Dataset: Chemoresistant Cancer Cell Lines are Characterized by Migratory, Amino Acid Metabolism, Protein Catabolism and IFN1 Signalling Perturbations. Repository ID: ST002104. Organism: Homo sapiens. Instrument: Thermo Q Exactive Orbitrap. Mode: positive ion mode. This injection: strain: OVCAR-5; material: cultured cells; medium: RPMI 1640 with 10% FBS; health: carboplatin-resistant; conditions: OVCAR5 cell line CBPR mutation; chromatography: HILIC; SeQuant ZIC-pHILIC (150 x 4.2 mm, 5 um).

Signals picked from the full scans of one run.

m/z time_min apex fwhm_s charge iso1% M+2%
180.066 7.01 2.8e7 4 - - -
128.071 7.01 2.5e7 6 1 7 -
136.061 7.01 2.4e7 5 1 6 -
192.069 7.01 2.1e7 4 - - -
134.081 7.01 1.5e7 5 - - -
174.055 7.01 1.4e7 4 - - -
162.058 7.01 8.4e6 7 - - -
360.018 7.01 7.8e6 6 1 14 52
425.137 7.01 6.5e6 5 - - -
105.034 7.01 5.5e6 4 - - -
413.288 7.01 5.3e6 4 - - -
144.066 7.01 4.7e6 4 - - -
471.166 7.01 4.3e6 5 - - -
167.093 7.02 1.7e8 7 1 8 -
174.076 7.02 3.3e7 6 1 8 4
114.055 7.02 4.5e6 6 - - -
205.064 7.02 3.6e6 7 - - -
152.050 7.05 9.2e6 11 - - -
263.096 7.07 8.9e6 12 1 15 -
148.043 7.08 2.9e7 12 1 5 5
145.001 7.13 4.2e6 6 - - -
246.170 7.17 8.2e7 20 - - -
180.045 7.17 7.5e6 15 - - -
247.173 7.22 1.1e7 20 - - -
456.126 7.25 2.0e7 16 1 23 13
127.039 7.25 3.8e6 15 - - -
144.963 7.42 4.1e6 5 - - -
145.005 7.42 3.7e6 4 - - -
234.077 7.54 6.2e6 80 1 10 -
271.074 7.60 3.8e6 16 - - -
170.081 7.69 2.3e8 13 1 9 1
152.071 7.69 1.2e7 13 1 9 -
137.046 7.69 3.9e6 13 - - -
134.060 7.69 3.7e6 11 - - -
373.233 7.75 4.0e6 89 - - -
615.403 7.80 1.4e7 28 1 39 -
112.087 7.86 3.8e6 169 - - -
150.055 7.87 5.2e6 15 - - -
232.154 7.89 1.1e8 21 1 12 -
168.066 7.89 1.6e7 15 - - -
481.211 7.93 6.3e6 19 - - -
145.002 8.14 3.8e6 10 - - -
144.994 8.20 4.4e6 188 - - -
229.272 8.28 4.6e6 50 - - -
220.082 8.30 9.9e6 12 1 9 7
268.104 8.39 5.2e6 13 1 12 -
191.049 8.43 1.2e7 17 - - -
176.038 8.45 6.3e6 35 - - -
242.100 8.46 1.0e7 41 - - -
180.066 8.48 1.8e7 16 1 12 -
228.269 8.49 2.7e7 62 - - -
138.034 8.52 4.5e6 16 - - -
220.118 8.55 2.4e8 15 1 10 35
134.027 8.55 4.5e7 16 1 5 6
224.111 8.55 3.9e6 15 - - -
574.225 8.63 1.1e7 11 1 29 12
597.206 8.63 4.1e6 15 1 37 15
353.116 8.64 3.6e8 15 1 19 4
245.095 8.64 9.6e6 16 1 12 -
160.042 8.64 4.8e6 14 - - -
705.225 8.66 3.6e7 12 1 41 16
309.127 8.66 1.6e7 15 1 19 -
258.108 8.66 4.7e6 16 1 15 -
564.204 8.66 3.8e6 20 - - -
727.207 8.71 8.5e6 17 1 45 -
198.087 8.72 5.2e7 18 1 9 -
375.098 8.75 1.0e7 71 1 21 -
134.118 8.75 4.9e6 14 - - -
213.099 8.80 1.2e7 96 1 13 6
214.091 8.80 7.0e6 44 1 9 -
370.154 8.90 6.1e6 23 1 27 -
144.992 8.90 5.5e6 19 - - -
205.082 8.90 4.7e6 13 - - -
218.139 8.92 2.6e7 15 - - -
290.123 8.92 1.5e7 15 1 13 -
144.987 8.95 6.2e6 6 - - -
136.062 8.99 3.7e6 13 - - -
146.081 9.01 1.6e7 15 1 8 -
132.066 9.01 1.0e7 21 1 6 -
192.888 9.11 7.9e6 190 - - -
147.984 9.13 1.1e7 189 - - -
171.076 9.15 7.0e6 15 - - -
373.233 9.19 3.9e7 50 1 21 3
166.072 9.24 4.9e6 14 - - -
396.878 9.31 5.6e6 9 - - -
114.066 9.33 8.8e8 12 1 5 -
289.047 9.33 7.7e7 10 1 9 44
227.125 9.33 5.0e7 8 1 8 -
217.014 9.33 2.1e7 15 1 6 46
115.064 9.33 1.0e7 11 1 7 -
325.154 9.33 8.0e6 15 - - -
305.947 9.33 6.4e6 10 1 10 101
236.917 9.40 6.4e6 187 - - -
234.919 9.48 7.0e6 187 - - -
144.982 9.52 5.1e8 198 1 5 47
103.955 9.52 2.5e7 191 - - -
145.979 9.52 4.2e6 98 - - -
294.155 9.55 1.9e7 18 1 14 -
141.066 9.57 7.1e6 15 - - -
121.966 9.57 5.7e6 167 - - -
